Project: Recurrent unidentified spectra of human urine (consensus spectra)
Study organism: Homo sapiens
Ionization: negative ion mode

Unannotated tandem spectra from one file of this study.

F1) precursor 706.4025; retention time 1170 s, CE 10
M/Z	I(rel)
405.176	100
406.180	12
419.191	2
504.281	9
505.285	1

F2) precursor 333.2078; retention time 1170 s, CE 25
M/Z	I(rel)
148.044	1
333.207	100

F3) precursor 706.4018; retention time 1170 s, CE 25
M/Z	I(rel)
113.023	4
175.023	2
193.034	3
203.000	2
361.186	9
387.164	4
405.175	100
406.179	12
419.191	5
445.207	2

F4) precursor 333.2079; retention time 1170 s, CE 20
M/Z	I(rel)
148.044	1
266.086	1
333.207	100

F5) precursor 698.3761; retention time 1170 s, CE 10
M/Z	I(rel)
175.024	1
193.034	1
203.001	3
397.150	100
398.153	13
437.181	3
540.245	1
698.376	1

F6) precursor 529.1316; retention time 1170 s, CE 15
M/Z	I(rel)
112.985	1
113.024	3
175.025	3
193.035	1
353.103	1
461.143	100
462.147	1
483.126	9
529.131	21

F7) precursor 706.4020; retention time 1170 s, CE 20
M/Z	I(rel)
113.022	1
193.034	1
203.000	2
405.175	100
406.179	11
419.191	6
445.207	2

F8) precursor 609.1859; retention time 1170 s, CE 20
M/Z	I(rel)
113.023	6
123.044	2
175.023	3
187.006	1
193.034	1
203.001	100
204.004	4
212.001	2
255.065	2
256.069	2
431.099	2
432.101	4
433.105	4
541.262	1

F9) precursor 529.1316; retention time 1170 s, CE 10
M/Z	I(rel)
112.985	1
175.025	2
461.143	81
483.125	15
509.125	2
529.130	100

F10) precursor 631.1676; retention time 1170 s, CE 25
M/Z	I(rel)
113.023	2
123.044	2
203.001	100
204.004	5
226.016	1
242.012	1
405.176	2
427.158	2

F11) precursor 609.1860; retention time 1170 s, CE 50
M/Z	I(rel)
59.012	6
71.012	10
72.992	4
75.007	6
79.956	22
80.963	6
85.028	16
87.007	4
95.012	4
96.958	5
99.007	5
113.023	15
116.927	3
123.044	100
124.047	6
150.055	3
151.002	4
203.001	72
204.004	3
231.099	4
255.065	14
256.068	13
257.071	1
272.128	13

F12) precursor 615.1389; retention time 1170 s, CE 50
M/Z	I(rel)
59.012	3
71.012	7
75.007	4
79.956	24
80.963	7
85.028	10
87.007	3
96.958	5
107.049	6
113.023	9
116.927	3
123.044	100
124.047	7
187.006	9
203.001	62
204.004	4
221.078	4
226.016	3

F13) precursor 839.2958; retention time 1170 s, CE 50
M/Z	I(rel)
59.012	5
71.012	17
72.991	13
75.007	3
79.955	2
85.027	14
87.007	3
89.022	6
95.012	4
113.022	20
115.001	2
123.043	2
133.012	11
154.994	12
189.090	17
191.107	2
225.109	1
229.083	11
231.098	100
232.102	7
257.078	27
269.069	2
271.094	29
272.097	3
289.075	2

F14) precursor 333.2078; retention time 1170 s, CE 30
M/Z	I(rel)
148.044	1
333.207	100

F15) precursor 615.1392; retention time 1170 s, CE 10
M/Z	I(rel)
203.001	100
204.005	6
226.017	4

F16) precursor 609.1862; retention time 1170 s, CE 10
M/Z	I(rel)
203.001	100
204.005	5
432.102	2
433.106	1

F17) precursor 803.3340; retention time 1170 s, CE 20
M/Z	I(rel)
85.027	4
95.012	3
113.023	31
175.023	30
177.127	4
193.034	30
203.001	9
207.101	2
221.117	5
226.016	3
242.012	3
383.044	5
383.133	9
383.169	3
397.149	38
398.152	7
405.115	5
405.176	100
406.179	10
419.130	2
427.157	5
451.210	5

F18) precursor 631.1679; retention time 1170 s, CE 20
M/Z	I(rel)
113.023	1
123.044	1
175.023	1
203.001	100
204.004	4
226.017	4
405.176	2
427.158	1

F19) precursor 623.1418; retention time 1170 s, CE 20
M/Z	I(rel)
113.023	2
123.044	1
175.024	1
187.006	3
203.001	100
204.004	5
212.001	2
224.983	1
226.017	8
448.160	1

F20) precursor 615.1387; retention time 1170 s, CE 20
M/Z	I(rel)
113.023	2
123.044	2
175.023	2
187.006	4
194.044	2
203.001	100
204.004	7
226.017	4
439.105	2

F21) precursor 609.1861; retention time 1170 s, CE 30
M/Z	I(rel)
59.012	2
71.012	2
75.007	2
85.028	4
95.012	2
96.959	1
113.023	15
123.044	10
175.023	4
193.034	2
203.001	100
204.004	5
212.001	3
226.017	2
255.065	9
256.069	10
272.128	7
433.107	2
541.265	2

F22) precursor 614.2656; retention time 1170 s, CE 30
M/Z	I(rel)
59.014	2
75.008	1
85.029	2
96.960	100
113.024	8
175.025	2
193.035	2
311.038	2
312.042	1
393.175	5
395.190	2
436.238	1
437.241	2
438.250	5
438.288	2
614.264	17

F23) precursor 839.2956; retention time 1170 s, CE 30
M/Z	I(rel)
59.012	2
71.012	3
72.991	2
85.027	2
87.007	1
89.022	2
95.012	1
113.022	16
133.012	13
154.994	7
162.021	2
175.023	6
193.033	1
197.005	1
203.000	2
215.015	2
231.098	10
235.093	1
257.078	100
258.081	8
271.094	6
299.089	3
311.079	1
333.064	2
347.044	2
361.186	1
383.167	8
384.171	1
389.054	2
405.175	3
427.158	12
428.160	2
433.110	29
434.114	3
539.249	1

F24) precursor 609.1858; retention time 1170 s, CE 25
M/Z	I(rel)
85.028	2
96.959	2
113.023	9
123.044	4
175.023	4
187.006	1
193.034	2
203.001	100
204.004	4
212.001	1
226.017	2
255.065	4
256.069	4
272.129	2
432.102	3
433.108	2

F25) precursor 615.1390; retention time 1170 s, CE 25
M/Z	I(rel)
113.023	3
123.044	4
175.023	2
187.006	5
194.045	2
203.001	100
204.004	6
226.017	3
439.106	2

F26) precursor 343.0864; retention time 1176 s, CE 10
M/Z	I(rel)
343.086	100
343.176	1
343.212	2

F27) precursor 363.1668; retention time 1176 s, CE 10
M/Z	I(rel)
344.865	1
363.166	100

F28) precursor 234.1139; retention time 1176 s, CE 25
M/Z	I(rel)
116.072	100

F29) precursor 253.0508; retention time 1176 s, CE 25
M/Z	I(rel)
59.013	1
253.051	100

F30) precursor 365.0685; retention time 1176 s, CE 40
M/Z	I(rel)
59.014	2
71.014	2
75.009	2
79.957	82
80.965	14
85.029	2
96.960	3
102.947	9
113.024	2
149.061	24
163.077	2
165.056	7
189.092	1
216.008	3
216.116	3
217.124	16
218.131	16
229.018	100
241.124	9
257.116	4
260.106	1
261.113	1
262.121	26
267.103	3
283.096	15
285.078	1
285.113	9
297.081	1
301.106	1
321.078	2
365.068	62

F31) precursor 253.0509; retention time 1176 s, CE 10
M/Z	I(rel)
253.051	100
253.108	1
253.123	3
253.144	3

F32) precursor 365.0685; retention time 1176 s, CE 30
M/Z	I(rel)
59.014	1
71.014	1
75.009	1
79.957	6
80.965	2
85.029	1
96.960	1
102.947	1
113.024	1
149.061	1
217.124	2
218.131	1
229.018	22
241.124	1
257.116	2
262.121	3
283.096	2
285.077	1
285.113	6
301.106	1
321.078	2
365.068	100

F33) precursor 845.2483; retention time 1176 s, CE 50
M/Z	I(rel)
59.012	2
71.012	7
72.991	3
73.027	1
85.027	5
89.022	2
95.012	1
113.022	6
133.012	3
189.090	15
191.106	1
229.083	11
231.098	100
232.102	8
249.109	1
257.078	25
258.081	2
271.094	14
272.097	1

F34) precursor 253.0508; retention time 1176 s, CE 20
M/Z	I(rel)
253.051	100
253.123	2
253.144	1

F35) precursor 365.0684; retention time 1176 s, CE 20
M/Z	I(rel)
113.024	1
229.018	1
285.114	1
365.068	100

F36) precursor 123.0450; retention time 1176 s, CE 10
M/Z	I(rel)
122.037	9
123.045	100

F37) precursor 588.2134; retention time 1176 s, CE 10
M/Z	I(rel)
412.180	8
588.212	100

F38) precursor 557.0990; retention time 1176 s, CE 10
M/Z	I(rel)
175.024	1
381.951	2
511.093	10
557.098	100

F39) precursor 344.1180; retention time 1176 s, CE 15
M/Z	I(rel)
264.161	1
344.118	100

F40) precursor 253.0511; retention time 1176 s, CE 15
M/Z	I(rel)
253.051	100
253.123	6
253.144	2
